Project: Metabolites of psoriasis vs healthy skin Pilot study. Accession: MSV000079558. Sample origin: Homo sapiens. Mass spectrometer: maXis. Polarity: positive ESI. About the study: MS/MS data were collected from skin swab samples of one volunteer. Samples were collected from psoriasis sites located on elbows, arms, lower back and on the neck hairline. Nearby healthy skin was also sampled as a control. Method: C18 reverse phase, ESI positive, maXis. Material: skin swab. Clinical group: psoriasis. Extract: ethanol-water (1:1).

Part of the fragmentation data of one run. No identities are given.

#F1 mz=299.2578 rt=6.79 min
111.1186  26 / 125.1395  29 / 161.1315  44 / 213.2224  39 / 238.8799  27 / 239.0924  36 / 251.1297  29 / 264.2397  28 / 279.2323  34 / 299.2606  100

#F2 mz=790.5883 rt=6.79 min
89.0562  27 / 133.0877  40 / 186.0830  23 / 227.1222  26 / 291.2039  29 / 508.3447  23 / 563.3787  26 / 639.3873  23 / 767.9449  24 / 790.5931  100

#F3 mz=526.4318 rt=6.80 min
85.1031  21 / 211.1453  22 / 277.1831  21 / 317.3762  20 / 328.2086  22 / 340.2965  21 / 451.1678  22 / 509.4001  42 / 510.4114  47 / 526.4274  100

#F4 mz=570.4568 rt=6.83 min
89.0605  24 / 111.1196  21 / 133.0873  42 / 134.0871  19 / 177.1092  25 / 552.8584  21 / 553.4288  36 / 554.4392  19 / 555.4402  18 / 570.4554  100

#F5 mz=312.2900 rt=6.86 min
97.1039  42 / 191.1804  43 / 199.1281  48 / 231.0396  44 / 241.1188  39 / 245.0738  40 / 257.2242  48 / 277.0970  48 / 310.7038  52 / 312.2866  100

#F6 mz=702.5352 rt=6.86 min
111.1144  31 / 121.1051  32 / 133.0846  29 / 157.8452  32 / 398.2453  39 / 414.3693  33 / 465.1582  29 / 686.5083  46 / 700.4279  35 / 702.5314  100

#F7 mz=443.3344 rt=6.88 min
133.0991  6 / 181.0839  6 / 362.1938  8 / 365.2382  8 / 385.1776  6 / 386.7611  6 / 395.1492  6 / 407.3220  5 / 425.3395  6 / 443.3340  100

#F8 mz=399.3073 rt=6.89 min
95.1006  16 / 235.0882  13 / 273.2256  13 / 297.2463  14 / 323.1501  15 / 365.2306  15 / 365.3560  13 / 381.2761  15 / 383.3575  13 / 399.3103  100

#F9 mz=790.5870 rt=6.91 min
133.0858  24 / 163.1134  16 / 177.1119  17 / 341.2616  23 / 375.3100  17 / 584.8265  17 / 605.4027  18 / 622.9362  21 / 773.5797  18 / 790.5889  100

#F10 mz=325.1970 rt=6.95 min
98.9738  8 / 181.0329  8 / 196.1767  9 / 216.1107  10 / 263.1563  11 / 269.1420  10 / 299.2544  9 / 307.2825  9 / 308.2765  8 / 325.1994  100

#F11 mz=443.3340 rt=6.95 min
103.0657  8 / 230.2002  8 / 287.1032  8 / 300.3146  10 / 367.2161  8 / 368.2301  8 / 403.0479  8 / 425.3286  11 / 431.2711  9 / 443.3319  100

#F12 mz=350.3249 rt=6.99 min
85.0991  56 / 127.1466  52 / 151.0947  85 / 151.1148  63 / 163.0803  56 / 183.0337  49 / 183.2193  48 / 300.1801  58 / 333.3043  100 / 334.3044  50

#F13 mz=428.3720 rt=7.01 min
85.0279  10 / 89.0635  11 / 151.1099  10 / 182.9961  10 / 257.7088  12 / 288.2428  11 / 294.9301  11 / 329.6901  10 / 370.3081  12 / 428.3731  100

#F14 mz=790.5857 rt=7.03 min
85.0700  30 / 138.0663  40 / 159.1189  35 / 176.0972  29 / 229.2088  29 / 299.1443  29 / 324.2012  31 / 492.3055  33 / 554.6778  34 / 790.5829  100

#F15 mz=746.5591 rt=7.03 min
107.0429  22 / 133.0850  30 / 177.1101  49 / 222.1461  23 / 311.1943  17 / 319.2200  18 / 368.9857  19 / 441.2631  19 / 743.5432  19 / 746.5620  100

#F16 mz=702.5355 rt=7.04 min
89.0570  17 / 133.0850  19 / 175.0938  13 / 177.1137  24 / 184.0736  10 / 331.1613  10 / 349.2068  11 / 455.7482  10 / 685.5096  14 / 702.5391  100

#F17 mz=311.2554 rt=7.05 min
95.0851  18 / 107.9644  17 / 109.1035  17 / 140.0850  21 / 157.1617  19 / 159.1141  17 / 205.1597  17 / 291.1667  18 / 299.2032  17 / 311.2548  100

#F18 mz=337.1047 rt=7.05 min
125.0528  30 / 125.0929  70 / 192.1384  32 / 254.2424  33 / 254.9942  43 / 278.8836  30 / 300.1909  33 / 335.1818  31 / 335.2241  43 / 337.1027  100

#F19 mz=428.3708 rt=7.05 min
95.0444  42 / 121.1030  42 / 151.1004  52 / 246.2299  54 / 312.9788  45 / 393.3533  57 / 413.3261  44 / 416.0344  47 / 426.2636  46 / 428.3684  100

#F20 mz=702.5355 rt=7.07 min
133.0857  26 / 177.1113  52 / 179.1231  20 / 221.1385  26 / 337.0954  20 / 361.1882  19 / 389.9660  27 / 415.2260  20 / 635.8636  22 / 702.5358  100

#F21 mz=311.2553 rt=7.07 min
107.9644  22 / 187.8854  18 / 191.1421  18 / 268.3027  23 / 288.7194  25 / 289.1688  31 / 289.1958  18 / 292.1547  23 / 298.2034  28 / 311.2556  100

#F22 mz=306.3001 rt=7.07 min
97.1021  35 / 107.0683  100 / 127.1446  35 / 151.0980  40 / 183.2138  38 / 219.1434  48 / 269.8778  55 / 289.2778  56 / 289.3243  37 / 290.8954  33

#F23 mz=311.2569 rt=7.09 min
95.0854  28 / 121.0636  24 / 135.1112  17 / 186.0559  20 / 194.1218  23 / 234.1564  20 / 268.1854  20 / 287.2349  24 / 299.1722  19 / 311.2577  100

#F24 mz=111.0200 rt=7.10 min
88.0180  75 / 94.9378  76 / 99.0095  100 / 100.0150  99

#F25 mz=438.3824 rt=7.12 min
126.0530  30 / 239.1510  100 / 268.1952  32 / 293.2226  36 / 305.2581  34 / 309.2235  40 / 315.2972  35 / 421.2816  36 / 421.3550  79 / 422.3464  38

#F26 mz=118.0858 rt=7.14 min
75.3826  28 / 118.0856  100

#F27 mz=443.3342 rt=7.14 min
135.1171  10 / 161.0633  10 / 237.2297  9 / 239.1626  9 / 251.1296  9 / 267.0633  10 / 306.2590  10 / 409.2942  10 / 424.3406  9 / 443.3360  100

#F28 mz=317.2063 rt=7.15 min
162.9713  16 / 189.1326  9 / 194.1107  11 / 205.1055  16 / 237.1696  15 / 252.7989  14 / 255.1369  9 / 307.1816  13 / 315.2300  21 / 317.2050  100

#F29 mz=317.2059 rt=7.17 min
83.0850  40 / 97.1000  37 / 119.0617  37 / 171.0687  26 / 228.2319  22 / 232.0378  39 / 237.1500  31 / 283.2595  42 / 315.1805  29 / 317.2060  100

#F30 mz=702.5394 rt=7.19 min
95.0134  98 / 110.0649  92 / 156.1067  90 / 173.1448  90 / 196.1240  94 / 226.8916  97 / 229.1580  100 / 334.2495  94 / 380.2753  92 / 702.5402  90

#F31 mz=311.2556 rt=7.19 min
97.1040  20 / 144.1087  17 / 149.1299  20 / 163.1437  17 / 176.9717  23 / 227.2371  23 / 243.1482  25 / 263.2082  19 / 294.2447  18 / 311.2583  100

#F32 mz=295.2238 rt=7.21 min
112.1310  60 / 119.0835  39 / 151.1151  53 / 199.1058  54 / 210.2162  38 / 212.9924  39 / 223.8178  72 / 229.2393  51 / 251.1959  59 / 295.2216  100

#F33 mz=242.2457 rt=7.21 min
109.0952  61 / 114.1270  47 / 126.0999  41 / 150.1050  45 / 177.1331  55 / 183.2169  57 / 184.2247  65 / 203.1175  42 / 209.1569  37 / 242.2456  100

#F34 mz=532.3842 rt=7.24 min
104.0723  66 / 141.0749  36 / 155.1642  34 / 180.1086  33 / 264.1570  37 / 317.1953  32 / 336.7921  33 / 497.4090  30 / 529.3450  47 / 532.3918  100

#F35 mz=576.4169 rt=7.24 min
128.1507  87 / 175.0831  81 / 181.0517  78 / 231.1332  79 / 263.2015  68 / 393.3410  72 / 500.7843  69 / 574.3007  76 / 576.4142  69 / 576.4198  100

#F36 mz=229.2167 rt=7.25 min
83.0469  35 / 85.1020  97 / 87.8631  56 / 89.0692  62 / 103.0767  56 / 120.9562  44 / 149.1273  33 / 186.0665  40 / 210.1352  37 / 229.2192  100

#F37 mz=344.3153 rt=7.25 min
168.9818  42 / 219.2166  31 / 244.1811  33 / 256.2874  27 / 273.9454  27 / 300.6728  35 / 302.0180  100 / 304.1922  34 / 323.1390  30 / 344.3148  94

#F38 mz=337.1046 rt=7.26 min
122.0804  29 / 250.9529  22 / 267.1572  32 / 276.1609  24 / 293.0825  25 / 295.2305  28 / 295.6816  25 / 297.1739  22 / 331.4104  26 / 337.1048  100

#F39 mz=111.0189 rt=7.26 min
88.0011  100 / 96.0099  38 / 97.0275  43 / 98.0090  59 / 98.0523  11 / 100.0307  58 / 106.0129  89

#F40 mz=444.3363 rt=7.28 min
175.0226  17 / 189.1708  19 / 203.1740  18 / 239.1776  16 / 241.1557  20 / 249.1581  17 / 264.2410  16 / 317.2059  16 / 394.2444  16 / 444.3401  100

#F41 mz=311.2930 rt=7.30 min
109.1004  100 / 149.0667  77 / 153.1599  83 / 167.1378  82 / 191.1914  70 / 195.8650  77 / 199.1730  67 / 213.1895  82 / 233.1626  86 / 295.2274  62

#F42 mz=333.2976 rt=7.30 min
89.0636  44 / 99.1163  34 / 121.0679  35 / 149.0621  48 / 150.0659  40 / 151.0968  100 / 153.0935  38 / 244.1503  34 / 283.1959  43 / 315.1805  36

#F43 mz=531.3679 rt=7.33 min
82.9456  57 / 163.1439  62 / 175.1411  54 / 179.1389  59 / 235.1247  60 / 387.2695  75 / 440.2724  57 / 469.3178  79 / 529.3491  100 / 531.3643  97

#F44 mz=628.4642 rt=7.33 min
127.1490  48 / 145.0816  56 / 162.0817  48 / 189.1955  56 / 296.1821  49 / 423.3567  54 / 477.2798  52 / 625.4382  74 / 626.4550  52 / 628.4609  100

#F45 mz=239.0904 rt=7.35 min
83.0470  21 / 90.9724  26 / 104.0023  25 / 133.9720  27 / 138.0547  35 / 163.0778  27 / 222.2145  23 / 239.0908  100

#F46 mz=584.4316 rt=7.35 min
227.2179  53 / 239.1472  49 / 258.2486  44 / 271.1691  54 / 339.2784  47 / 355.3331  58 / 391.2818  48 / 540.4300  55 / 547.3100  55 / 584.4360  100

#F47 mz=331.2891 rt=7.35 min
91.0577  28 / 95.0855  36 / 105.0354  31 / 130.8882  26 / 149.0595  79 / 179.1814  22 / 239.2380  100 / 281.2488  25 / 313.2717  68 / 314.2815  47

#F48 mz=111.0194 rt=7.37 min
87.0025  77 / 92.8975  78 / 96.0103  83 / 97.0098  70 / 97.0255  80 / 99.0116  100 / 99.8658  21 / 101.9346  45 / 109.0194  96

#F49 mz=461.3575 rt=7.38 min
109.0971  64 / 127.1466  61 / 134.1192  58 / 153.0885  87 / 210.1150  67 / 323.2677  62 / 362.3484  63 / 408.3412  52 / 442.3407  57 / 459.3223  100

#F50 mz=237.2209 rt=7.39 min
81.0732  50 / 95.0830  62 / 107.0878  41 / 109.1024  40 / 135.1159  53 / 137.1266  35 / 139.1101  50 / 168.0528  38 / 219.2092  100 / 237.2185  69

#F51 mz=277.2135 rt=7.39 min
115.0568  26 / 117.0700  26 / 137.1568  14 / 179.1813  13 / 211.1451  16 / 218.1084  15 / 233.1321  16 / 245.1545  19 / 255.8803  23 / 277.2155  100

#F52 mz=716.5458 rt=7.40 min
89.0560  57 / 293.2018  38 / 308.1857  36 / 323.2463  35 / 397.2182  36 / 466.3363  47 / 687.8762  38 / 699.5050  35 / 699.9415  41 / 716.5526  100

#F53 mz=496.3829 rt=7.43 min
80.9462  42 / 104.0895  38 / 108.1234  39 / 143.1080  46 / 177.1091  38 / 283.1814  62 / 310.1817  41 / 322.3449  58 / 493.3473  100 / 494.3591  99

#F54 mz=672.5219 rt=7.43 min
89.0598  36 / 163.0727  33 / 173.9879  33 / 281.2554  36 / 451.3320  60 / 460.2729  43 / 465.3080  48 / 489.1745  37 / 490.2127  36 / 672.5233  100

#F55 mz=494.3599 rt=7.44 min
155.0131  52 / 161.0784  35 / 226.1164  46 / 249.1298  39 / 261.1092  41 / 265.9564  39 / 353.2711  34 / 451.3622  35 / 476.3505  52 / 494.3583  100

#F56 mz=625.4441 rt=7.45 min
92.9972  32 / 133.0862  44 / 137.1335  30 / 213.1314  29 / 301.2558  30 / 415.2556  40 / 415.2907  29 / 437.3412  30 / 607.4283  37 / 625.4421  100

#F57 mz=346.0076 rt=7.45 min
86.1055  31 / 125.9591  23 / 130.9677  23 / 163.0778  28 / 221.2270  35 / 239.2424  45 / 302.0269  28 / 313.1191  23 / 313.2717  100 / 344.2461  27

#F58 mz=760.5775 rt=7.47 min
129.0976  37 / 133.0853  45 / 153.0172  31 / 227.1550  32 / 320.1337  36 / 433.1765  31 / 433.2882  32 / 479.3579  34 / 483.3574  31 / 760.5790  100

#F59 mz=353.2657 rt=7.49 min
121.0679  14 / 139.0750  17 / 161.0911  14 / 213.1808  15 / 235.2131  17 / 307.2652  15 / 319.6858  15 / 325.1974  14 / 329.2862  17 / 353.2627  100

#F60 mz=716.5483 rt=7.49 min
89.0590  30 / 133.0878  70 / 221.1401  31 / 421.2690  27 / 424.2693  32 / 427.2884  29 / 484.3546  28 / 699.5236  44 / 700.5558  30 / 716.5576  100

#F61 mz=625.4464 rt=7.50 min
185.0755  31 / 201.1220  30 / 235.1430  42 / 401.3163  40 / 429.2631  35 / 435.3297  34 / 455.3575  31 / 611.4711  51 / 622.5639  48 / 625.4389  100

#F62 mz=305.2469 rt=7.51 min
91.0532  21 / 109.1002  28 / 121.1041  21 / 142.0779  22 / 195.1452  20 / 209.1540  21 / 235.1675  24 / 260.2108  23 / 287.2336  45 / 305.2481  100

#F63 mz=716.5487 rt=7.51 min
95.0909  100 / 189.1245  76 / 307.0947  74 / 309.8530  82 / 322.2502  80 / 345.2394  77 / 413.2533  84 / 451.2649  72 / 643.6975  72 / 713.4075  85

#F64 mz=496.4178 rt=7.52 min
133.0836  70 / 155.1073  27 / 157.0993  29 / 177.1173  28 / 188.1497  28 / 283.1743  100 / 283.2030  30 / 394.0119  29 / 471.1975  27 / 496.4207  61

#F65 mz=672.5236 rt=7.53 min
179.1228  39 / 189.1252  37 / 225.1579  42 / 301.1420  38 / 345.2021  41 / 345.2371  44 / 349.2706  42 / 607.4437  39 / 669.3270  40 / 672.5192  100

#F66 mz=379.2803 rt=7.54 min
90.0532  49 / 112.1267  49 / 139.1101  57 / 149.1371  58 / 175.9892  54 / 232.0757  59 / 239.1410  79 / 250.0824  100 / 251.0854  73 / 316.1729  54

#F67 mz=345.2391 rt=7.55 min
111.1206  26 / 165.0844  25 / 167.1521  24 / 199.1365  24 / 245.2262  23 / 263.2267  26 / 298.2786  22 / 302.0252  22 / 309.2784  31 / 345.2396  100

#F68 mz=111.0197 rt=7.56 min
77.9973  69 / 88.0216  72 / 97.0118  58 / 100.0129  100

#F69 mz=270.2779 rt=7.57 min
83.0850  16 / 102.0892  36 / 109.0992  24 / 156.9921  26 / 223.1696  21 / 228.2335  100 / 228.8269  27 / 229.2270  26 / 231.2238  12 / 270.2765  79

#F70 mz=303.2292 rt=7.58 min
123.1151  13 / 149.1323  18 / 177.1568  14 / 178.1107  19 / 187.1122  18 / 219.2021  13 / 221.1194  21 / 261.2411  14 / 301.2077  15 / 303.2273  100

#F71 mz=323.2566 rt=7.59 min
98.9818  46 / 135.1227  58 / 151.1215  51 / 153.1255  46 / 197.1553  50 / 247.2540  50 / 269.1335  48 / 278.2211  72 / 281.2404  76 / 323.2584  100

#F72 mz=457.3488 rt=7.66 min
115.0761  15 / 141.0961  14 / 171.1154  12 / 171.1337  13 / 191.1776  15 / 327.2259  13 / 357.1641  14 / 455.3399  19 / 455.3914  13 / 457.3507  100

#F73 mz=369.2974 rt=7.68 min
90.0513  15 / 171.1154  17 / 201.0487  14 / 201.1473  18 / 252.2459  11 / 308.1579  19 / 339.1713  21 / 351.2862  16 / 367.1552  16 / 369.2945  100

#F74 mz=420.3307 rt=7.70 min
109.0992  13 / 171.1362  100 / 195.1228  13 / 242.1724  15 / 291.2715  22 / 292.2800  11 / 347.2995  17 / 350.3001  11 / 351.3084  12 / 403.3099  22

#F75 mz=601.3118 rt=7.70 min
179.0668  15 / 229.1607  11 / 263.0112  10 / 315.0944  39 / 428.3543  13 / 527.2464  20 / 545.2403  12 / 546.2545  11 / 599.4842  13 / 601.3125  100

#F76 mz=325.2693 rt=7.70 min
116.9969  48 / 139.1124  45 / 139.8403  39 / 143.0034  36 / 189.0204  36 / 203.0209  49 / 261.2634  37 / 311.2900  43 / 311.3033  93 / 325.2709  100

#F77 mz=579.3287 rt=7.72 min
162.9813  27 / 180.9905  51 / 198.9984  32 / 216.9888  41 / 234.9997  44 / 262.9942  97 / 449.1917  32 / 505.2549  56 / 577.4044  51 / 579.3282  100

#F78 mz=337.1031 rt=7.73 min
119.0855  16 / 151.0953  18 / 219.0312  18 / 242.8535  14 / 258.1750  17 / 279.1655  17 / 303.9323  18 / 318.1696  19 / 325.1577  22 / 337.1001  100

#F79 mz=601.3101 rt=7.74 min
197.0771  8 / 313.2740  10 / 315.0972  10 / 316.0977  9 / 527.2295  8 / 543.3240  6 / 584.4715  9 / 599.3793  7 / 599.4466  8 / 601.3108  100

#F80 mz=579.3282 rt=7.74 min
180.9899  100 / 191.0087  67 / 191.9287  60 / 262.9959  74 / 263.2144  62 / 291.0850  59 / 449.1906  81 / 505.2523  68 / 559.0079  54 / 579.3251  74

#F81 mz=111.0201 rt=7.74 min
79.3693  13 / 98.5096  56 / 99.5097  100 / 99.5284  49 / 100.5086  49 / 108.3840  66 / 108.5167  51 / 108.7217  18 / 109.0245  42 / 109.5149  45

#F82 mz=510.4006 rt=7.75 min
95.0869  28 / 155.0973  33 / 177.1144  32 / 178.1212  28 / 300.2216  36 / 357.9459  25 / 397.2500  26 / 410.2920  26 / 507.3587  25 / 510.3965  100

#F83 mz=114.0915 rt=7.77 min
99.2530  8 / 114.0908  100

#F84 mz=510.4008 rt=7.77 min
89.0610  78 / 99.0432  68 / 99.1164  75 / 117.0959  68 / 125.0950  65 / 133.0883  100 / 193.1216  100 / 311.1751  70 / 490.8251  75 / 505.3683  72

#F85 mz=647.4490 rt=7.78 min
107.0842  92 / 155.1420  76 / 174.1087  83 / 190.1264  81 / 273.1435  74 / 275.2766  75 / 413.3369  100 / 477.2625  77 / 574.4216  76 / 645.4875  83

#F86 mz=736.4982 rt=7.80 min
105.0736  81 / 147.1194  87 / 155.1000  78 / 229.1882  83 / 248.1710  81 / 462.3630  72 / 577.3990  80 / 733.5218  89 / 734.5077  100 / 736.4977  84

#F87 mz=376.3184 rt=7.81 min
97.1001  15 / 111.1186  12 / 156.1340  11 / 195.1230  16 / 285.0894  12 / 289.1011  14 / 297.0853  14 / 339.3312  12 / 354.0641  10 / 376.3155  100

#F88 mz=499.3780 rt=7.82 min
135.1198  37 / 175.1492  31 / 189.1652  67 / 190.1679  77 / 203.1842  55 / 217.1891  36 / 229.1941  42 / 249.1864  43 / 497.2728  42 / 499.3728  100

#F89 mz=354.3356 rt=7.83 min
95.0857  30 / 97.1000  27 / 99.0628  24 / 115.0526  25 / 126.9114  25 / 145.1126  24 / 175.1541  24 / 331.3113  25 / 335.2760  26 / 354.3370  100

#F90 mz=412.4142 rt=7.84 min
166.0897  22 / 189.0204  30 / 239.2362  22 / 250.1758  22 / 269.2344  24 / 271.2442  26 / 345.2440  28 / 394.4030  71 / 395.4196  31 / 412.4147  100

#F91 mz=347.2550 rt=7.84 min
99.9453  48 / 158.9610  39 / 165.0537  46 / 177.9779  44 / 190.8780  41 / 200.0886  41 / 275.2665  37 / 304.1438  49 / 345.2328  38 / 347.2521  100

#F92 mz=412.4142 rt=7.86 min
131.0519  22 / 155.1021  24 / 163.1107  28 / 181.0515  27 / 223.1487  27 / 366.0929  22 / 372.3268  25 / 374.1865  23 / 394.4014  77 / 412.4158  100

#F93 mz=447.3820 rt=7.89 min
289.2595  49 / 327.2832  55 / 394.3625  91 / 409.3098  52 / 409.3580  51 / 411.3192  62 / 411.3590  100 / 412.3714  85 / 429.3691  99 / 430.3756  58

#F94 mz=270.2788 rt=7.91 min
99.0153  13 / 116.9710  14 / 144.1324  10 / 191.1087  13 / 200.9696  10 / 217.2665  14 / 225.0563  10 / 230.1337  14 / 238.1274  13 / 270.2784  100

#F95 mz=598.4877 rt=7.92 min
95.0869  30 / 133.0865  82 / 135.1156  32 / 221.1369  45 / 243.1509  32 / 249.1799  31 / 526.3439  32 / 582.4819  34 / 595.4357  36 / 598.4857  100

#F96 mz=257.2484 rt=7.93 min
81.0732  77 / 85.1019  100 / 97.0960  68 / 99.0826  81 / 103.0738  70 / 174.1584  59 / 221.1518  71 / 233.8916  71 / 235.8947  66 / 239.2362  71

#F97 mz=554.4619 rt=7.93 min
133.0854  25 / 177.1121  28 / 193.1230  23 / 223.0613  34 / 287.0077  22 / 327.1999  29 / 371.1024  30 / 537.4348  65 / 538.4309  25 / 554.4594  100

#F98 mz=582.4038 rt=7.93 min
89.0598  82 / 133.0852  68 / 144.0759  44 / 461.2610  47 / 571.4186  68 / 573.8890  92 / 579.4299  100 / 579.9358  60 / 580.4306  47 / 582.4009  52

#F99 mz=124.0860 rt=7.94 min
90.5235  20 / 124.0862  100

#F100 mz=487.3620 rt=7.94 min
111.1206  26 / 158.9635  29 / 175.0936  25 / 213.1151  28 / 231.1222  32 / 242.2126  28 / 313.2740  62 / 314.2704  39 / 469.3548  100 / 470.3487  55
